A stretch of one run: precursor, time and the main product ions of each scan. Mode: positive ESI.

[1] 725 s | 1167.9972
Ion m/z|I
429.3709|100
1167.9908|80
445.3656|37
503.4189|5
430.3796|3

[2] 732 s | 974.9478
Ion m/z|I
675.6589|100
974.9406|47
603.5320|10
957.9103|7
701.6797|5
677.6762|4
673.6443|4

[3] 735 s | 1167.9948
Ion m/z|I
429.3724|100
1167.9960|67
445.3672|32
503.4203|4

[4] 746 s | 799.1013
Ion m/z|I
411.0450|100
217.0177|54
605.0727|30
799.1013|16
587.0602|4
393.0354|3

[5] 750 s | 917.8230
Ion m/z|I
917.8215|100
59.0637|6
832.5808|5
835.6603|3
882.5564|1
852.5159|1
835.6191|1
822.4772|1
195.0385|1
773.5062|1
723.4905|1

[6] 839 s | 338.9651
Ion m/z|I
338.9669|100
256.9648|70
281.0942|42
158.9964|23
98.9750|21
219.0212|15
116.9679|14
278.9662|13
195.0360|12
59.0644|12
274.9731|11
168.9906|9
114.9624|7
180.9759|7
278.9103|6
239.0439|6
159.0357|6
218.9397|5
253.9680|4
279.0351|4
279.0500|4
221.0401|4
214.9514|4
320.9484|4
196.0407|4
280.0880|4
279.0992|4
237.0815|3

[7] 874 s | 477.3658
Ion m/z|I
477.3675|100
59.0629|56
417.0548|27
195.0372|15
217.0180|8
460.2785|8
416.9789|7
372.9413|4
283.2368|3
223.0242|3
269.0370|3
417.1558|3
133.0853|3
314.9835|3
156.9814|3
283.1151|3
442.3210|2
237.0823|2
417.0967|2
283.2214|2
116.9691|2
372.9767|2
356.9085|1

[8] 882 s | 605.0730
Ion m/z|I
217.0178|100
411.0464|88
605.0733|11

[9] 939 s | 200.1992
Ion m/z|I
98.9761|100
200.2005|50
140.0017|15
158.9958|9
159.0320|7
54.9882|6
114.0916|5
71.9534|5
116.9859|3
56.9675|2

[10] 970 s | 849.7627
Ion m/z|I
849.7620|100
576.5062|9
550.4902|8
575.5010|6
578.5222|6
59.0629|5
552.5051|4
577.5129|2
549.4783|2
604.5298|1
724.3409|1
745.9263|1
217.0175|1
727.7996|1

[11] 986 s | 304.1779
Ion m/z|I
113.0602|100
304.1765|19
287.1483|14
69.0355|7
111.1175|4
183.9527|3
199.1697|3
262.9817|3
98.9764|2

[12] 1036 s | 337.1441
Ion m/z|I
279.0941|100
337.1442|38
59.0630|34
201.0472|25
277.0273|19
216.9478|10
232.9813|9
195.0353|6
174.9243|5
217.0180|5
143.1198|4
238.0857|4
295.0337|4
276.9489|3
276.9683|3
258.9394|3
318.9667|3
254.9756|2
198.9586|2
196.0406|2
278.0258|2
237.0838|2
126.0906|2

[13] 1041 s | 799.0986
Ion m/z|I
411.0456|100
217.0178|60
605.0742|31
799.1002|19
587.0571|7
393.0353|3
781.0767|2

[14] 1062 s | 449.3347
Ion m/z|I
59.0630|100
449.3361|92
195.0358|8
255.0914|5
196.0371|4
238.9991|3
388.9509|3
387.0839|3
197.0387|3
405.0232|3
359.2054|3
116.9674|2
388.9179|2
388.9888|2
272.9738|2
293.0078|2
373.0668|2
361.0361|2

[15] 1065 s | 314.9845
Ion m/z|I
314.9869|100
256.9639|27
232.9900|18
98.9761|13
254.9820|12
254.9667|9
298.2661|8
194.9654|8
212.9007|7
227.0263|6
256.9954|5
296.9888|5
59.0634|5
172.9495|4
214.9540|4
296.9550|4
150.9673|4
184.9787|4
284.9614|3
212.9690|3
255.0242|3
128.9556|3
217.0157|3
194.9075|3
298.2452|3
272.9821|2
271.0229|2
104.9925|2

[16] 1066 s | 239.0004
Ion m/z|I
238.9992|100
116.9675|19
163.0754|18
180.9787|17
197.0417|14
105.0358|10
196.0392|7
117.9716|4
77.0400|3
152.8889|3
59.0537|3
221.1561|3
98.9781|2
123.0461|2
160.9849|2
80.9462|2
119.0926|2
114.9567|1
100.9733|1
198.9855|1
222.1014|1
203.0917|1
179.1437|1
178.9889|1
62.9834|1
107.0833|1
221.1821|1
220.9156|1

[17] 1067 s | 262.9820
Ion m/z|I
262.9811|100
104.9935|61
101.0091|20
143.0555|17
203.0762|12
143.0188|11
82.9992|10
180.9771|8
203.1109|8
98.9755|7
101.9509|6
220.9722|5
161.0644|5
142.9761|4
162.0067|4
181.0139|3
161.0300|3
195.0350|3
105.0288|3
203.0434|2
119.0201|2
116.9685|2
204.9710|2
203.0302|2
143.0335|2
158.9930|2
157.0554|1
221.1234|1

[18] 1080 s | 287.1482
Ion m/z|I
287.1501|100
113.0601|76
270.2209|44
59.0631|38
139.0056|32
116.9701|31
227.0209|15
214.9484|14
192.9990|14
106.9683|11
128.9508|11
270.2059|8
252.2060|8
270.2475|6
214.1529|4
204.0070|4
186.0040|3
154.9316|3
69.0397|2

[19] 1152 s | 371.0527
Ion m/z|I
371.0551|100
195.0361|73
59.0629|71
116.9686|37
293.0069|30
232.9823|29
311.0026|17
268.2635|15
353.0552|11
250.9896|9
148.8883|6
129.0568|4
146.8782|4
353.0213|3
329.0099|2
55.0575|2

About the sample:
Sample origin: Homo sapiens
Treatment: electroconvulsive therapy
Method: QTOF positive mode
Clinical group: treatment-resistant depression
Time: baseline before first ECT
Material: blood plasma
Project: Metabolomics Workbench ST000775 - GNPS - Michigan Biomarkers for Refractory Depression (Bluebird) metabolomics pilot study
